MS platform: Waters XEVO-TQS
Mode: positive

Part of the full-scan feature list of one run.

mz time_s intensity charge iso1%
181.331 468 6.4e6 - -
578.124 468 6.2e6 - -
578.444 469 6.5e6 - -
578.508 469 6.5e6 - -
578.572 469 5.7e6 - -
578.380 470 6.7e6 - -
578.316 470 6.1e6 - -
125.488 471 5.8e6 - -
393.217 472 7.2e6 - -
578.188 472 6.9e6 - -
180.819 476 6.5e6 - -
96.989 477 5.6e6 - -
392.897 480 6.2e6 - -
512.243 481 5.8e6 - -
138.617 482 5.4e6 - -
718.268 483 5.5e6 - -
133.237 484 5.6e6 - -
414.923 484 5.5e6 - -
137.144 484 5.5e6 - -
58.499 486 5.4e6 - -
718.524 490 5.3e6 - -
414.987 491 5.7e6 - -
133.045 492 5.6e6 - -
69.130 493 5.3e6 - -
638.433 494 8.7e6 - -
678.767 494 8.0e6 - -
638.049 494 7.8e6 - -
643.043 494 6.9e6 - -
642.915 494 6.7e6 - -
638.497 494 6.2e6 - -
642.851 494 5.4e6 - -
644.259 494 5.3e6 - -
679.023 495 1.8e7 - -
679.087 495 1.8e7 - -
678.895 495 1.6e7 - -
679.599 495 1.3e7 - -
638.305 495 7.9e6 - -
680.303 495 7.6e6 - -
680.239 495 7.2e6 - -
643.491 495 6.1e6 - -
68.810 495 6.0e6 - -
638.561 495 6.0e6 - -
68.874 495 5.6e6 - -
679.343 496 2.0e7 - -
679.407 496 2.0e7 - -
679.279 496 2.0e7 - -
679.215 496 1.9e7 - -
679.151 496 1.9e7 - -
679.471 496 1.9e7 - -
678.959 496 1.7e7 - -
679.535 496 1.6e7 - -
679.663 496 1.3e7 - -
678.831 496 1.3e7 - -
679.727 496 1.1e7 - -
679.919 496 9.2e6 - -
680.175 496 8.8e6 - -
680.047 496 8.4e6 - -
637.921 496 8.3e6 - -
680.111 496 7.6e6 - -
643.299 496 7.3e6 - -
643.427 496 7.0e6 - -
69.066 496 6.8e6 - -
680.432 496 6.7e6 - -
68.938 496 6.0e6 - -
69.194 496 5.6e6 - -
679.791 497 1.0e7 - -
638.369 497 9.0e6 - -
638.113 497 8.9e6 - -
643.363 497 8.2e6 - -
638.241 497 8.0e6 - -
778.512 497 7.7e6 - -
637.985 497 7.5e6 - -
643.107 497 7.5e6 - -
637.793 497 5.5e6 - -
643.171 498 7.2e6 - -
637.857 498 6.8e6 - -
680.496 498 6.7e6 - -
148.735 498 6.1e6 - -
680.560 498 5.8e6 - -
638.177 499 8.1e6 - -
642.979 499 7.1e6 - -
512.371 499 6.5e6 - -
643.875 499 5.6e6 - -
679.983 500 8.4e6 - -
679.855 500 8.4e6 - -
680.367 500 7.7e6 - -
68.746 501 6.3e6 - -
621.339 501 5.4e6 - -
643.235 503 7.6e6 - -
279.626 504 5.5e6 - -
181.651 505 6.7e6 - -
512.115 507 5.6e6 - -
718.332 508 5.4e6 - -
385.213 512 7.5e6 - -
58.499 512 6.1e6 - -
112.360 513 6.6e6 - -
718.588 513 5.3e6 - -
631.839 514 7.0e6 - -
718.460 514 5.5e6 - -
384.957 515 6.2e6 - -
393.281 516 7.3e6 - -
279.562 516 6.8e6 - -
718.524 516 6.2e6 - -
778.448 516 6.0e6 - -
55.937 516 5.9e6 - -
97.053 516 5.9e6 - -
111.911 517 7.5e6 - -
133.301 517 5.6e6 - -
384.829 518 7.3e6 - -
152.962 518 7.0e6 - -
56.129 518 5.5e6 - -
512.243 519 6.5e6 - -
616.986 519 5.7e6 - -
335.398 520 6.7e6 - -
718.652 520 6.1e6 - -
56.193 520 6.0e6 - -
295.058 520 5.6e6 - -
69.899 521 1.0e7 - -
542.590 521 7.4e6 - -
293.329 521 7.2e6 - -
132.661 521 6.3e6 - -
778.256 521 6.3e6 - -
718.716 521 6.2e6 - -
317.405 521 5.8e6 - -
385.085 522 8.3e6 - -
317.213 522 6.9e6 - -
80.914 522 6.5e6 - -
81.235 522 6.2e6 - -
153.282 522 6.2e6 - -
71.051 522 6.2e6 - -
149.376 522 5.6e6 - -
97.310 522 5.3e6 - -
70.347 523 7.2e6 - -
111.527 523 6.9e6 - -
294.994 523 6.5e6 - -
778.319 523 6.3e6 - -
705.784 523 5.5e6 - -
542.655 523 5.4e6 - -
95.196 524 7.6e6 - -
393.153 524 7.5e6 - -
385.149 524 7.3e6 - -
95.260 524 6.6e6 - -
135.287 524 6.0e6 - -
215.207 524 5.9e6 - -
542.014 524 5.6e6 - -
71.244 524 5.6e6 - -
317.149 525 7.5e6 - -
206.434 525 6.6e6 - -
393.473 525 6.0e6 - -
153.218 525 5.9e6 - -
292.945 525 5.3e6 - -
334.950 526 7.8e6 - -
393.345 526 7.7e6 - -
152.898 526 6.9e6 - -
111.783 526 6.5e6 - -
385.406 526 6.2e6 - -
718.268 526 6.2e6 - -
83.348 526 6.1e6 - -
132.597 526 5.7e6 - -
70.027 527 9.4e6 - -
718.524 527 6.9e6 - -
68.938 527 6.3e6 - -
97.182 527 6.2e6 - -
56.001 527 5.3e6 - -
415.371 528 8.1e6 - -
153.154 528 7.4e6 - -
153.026 528 7.2e6 - -
616.922 528 6.1e6 - -
415.435 529 8.5e6 - -
317.085 529 7.9e6 - -
214.695 529 7.7e6 - -
718.204 529 6.1e6 - -
385.342 529 6.0e6 - -
294.802 529 5.3e6 - -
385.278 530 6.8e6 - -
69.066 530 6.5e6 - -
70.859 530 6.5e6 - -
441.302 530 6.3e6 - -
392.961 530 6.0e6 - -
82.580 530 5.9e6 - -
97.310 530 5.8e6 - -
179.026 530 5.8e6 - -
70.219 531 9.4e6 - -
69.642 531 9.0e6 - -
96.861 531 6.6e6 - -
334.886 531 6.5e6 - -
384.893 531 6.3e6 - -
135.351 531 6.0e6 - -
705.720 531 5.9e6 - -
512.307 531 5.6e6 - -
586.255 531 5.6e6 - -
512.371 532 6.6e6 - -
55.937 532 6.0e6 - -
134.646 532 5.9e6 - -
542.270 534 8.7e6 - -
414.923 534 7.2e6 - -
293.073 534 6.1e6 - -
415.563 534 5.9e6 - -
152.770 534 5.9e6 - -
120.941 534 5.7e6 - -
